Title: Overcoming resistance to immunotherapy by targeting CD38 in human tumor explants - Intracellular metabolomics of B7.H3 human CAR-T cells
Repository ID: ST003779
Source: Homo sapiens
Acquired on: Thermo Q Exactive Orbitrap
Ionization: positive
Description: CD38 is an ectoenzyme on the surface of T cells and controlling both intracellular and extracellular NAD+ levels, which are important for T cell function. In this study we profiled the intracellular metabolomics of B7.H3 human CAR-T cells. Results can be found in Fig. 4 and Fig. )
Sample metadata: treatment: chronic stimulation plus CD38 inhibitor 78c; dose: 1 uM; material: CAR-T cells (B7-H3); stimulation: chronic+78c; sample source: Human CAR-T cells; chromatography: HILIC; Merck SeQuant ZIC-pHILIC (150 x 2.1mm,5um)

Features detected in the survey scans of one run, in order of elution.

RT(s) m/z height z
461 128.071 5.4e5 -
461 256.200 4.3e5 -
461 190.051 4.2e5 -
461 139.018 3.1e5 -
463 137.071 1.9e6 1
463 146.081 6.7e5 -
463 341.098 3.5e5 -
464 344.134 6.3e5 -
464 308.088 4.3e5 -
464 294.082 2.9e5 -
464 109.076 2.3e5 -
465 302.135 3.4e5 -
468 257.027 6.6e5 -
468 153.114 4.3e5 -
469 206.103 4.0e5 -
469 201.040 2.4e5 -
470 162.107 5.5e5 -
470 200.056 5.1e5 -
470 328.124 4.2e5 -
470 277.041 3.1e5 -
470 296.086 2.7e5 -
471 236.014 2.2e6 1
471 200.103 5.9e5 -
471 274.140 5.1e5 -
471 251.988 4.5e5 -
471 142.134 4.5e5 -
471 314.135 4.3e5 -
471 338.099 4.0e5 -
471 346.125 3.0e5 -
471 203.220 2.6e5 -
471 172.024 2.4e5 -
472 160.134 2.1e6 1
472 201.051 1.4e6 -
472 239.067 1.3e6 1
472 233.113 1.1e6 -
472 194.118 1.1e6 -
472 146.981 1.0e6 -
472 390.104 8.4e5 1
472 154.057 7.3e5 -
472 123.041 6.7e5 -
472 163.110 3.9e5 -
472 319.114 3.3e5 -
473 263.124 1.0e6 -
473 231.061 4.3e5 -
473 377.119 4.1e5 -
473 379.122 3.4e5 -
473 385.136 3.1e5 -
473 230.027 2.8e5 -
474 225.085 3.1e5 -
477 144.102 2.1e6 1
477 209.060 4.3e5 -
477 197.975 2.7e5 -
478 449.040 3.8e5 -
479 186.096 3.3e5 -
479 275.101 2.7e5 -
481 250.051 6.6e5 -
481 222.097 5.7e5 -
481 261.121 4.7e5 -
481 178.123 4.4e5 -
481 267.120 2.8e5 -
481 256.129 2.4e5 -
483 202.071 1.0e6 -
483 292.114 9.4e5 -
483 248.124 8.6e5 -
483 218.114 4.3e5 -
483 207.098 4.2e5 -
483 318.130 3.9e5 -
483 240.108 2.7e5 -
483 304.150 2.7e5 -
483 239.103 2.5e5 -
484 211.012 7.8e5 -
484 273.120 5.1e5 -
484 213.124 3.3e5 -
484 105.074 3.3e5 -
484 236.064 2.6e5 -
486 329.062 2.4e6 1
486 173.056 2.1e6 1
486 351.044 9.1e5 -
486 148.097 3.8e5 -
487 249.108 2.4e6 1
487 276.119 9.2e5 -
487 220.101 6.4e5 -
487 302.098 3.7e5 -
487 229.118 2.3e5 -
488 226.083 2.5e5 -
488 276.066 2.3e5 -
490 198.089 1.9e6 -
491 376.135 9.7e5 1
491 192.077 3.6e5 -
491 328.106 3.2e5 -
491 269.125 3.1e5 -
492 261.108 2.4e6 1
492 245.077 1.5e6 -
492 419.164 4.1e5 -
492 186.088 2.9e5 -
492 267.109 2.6e5 -
492 333.129 2.4e5 -
492 397.136 2.4e5 -
493 149.027 1.5e6 -
493 159.077 6.8e5 -
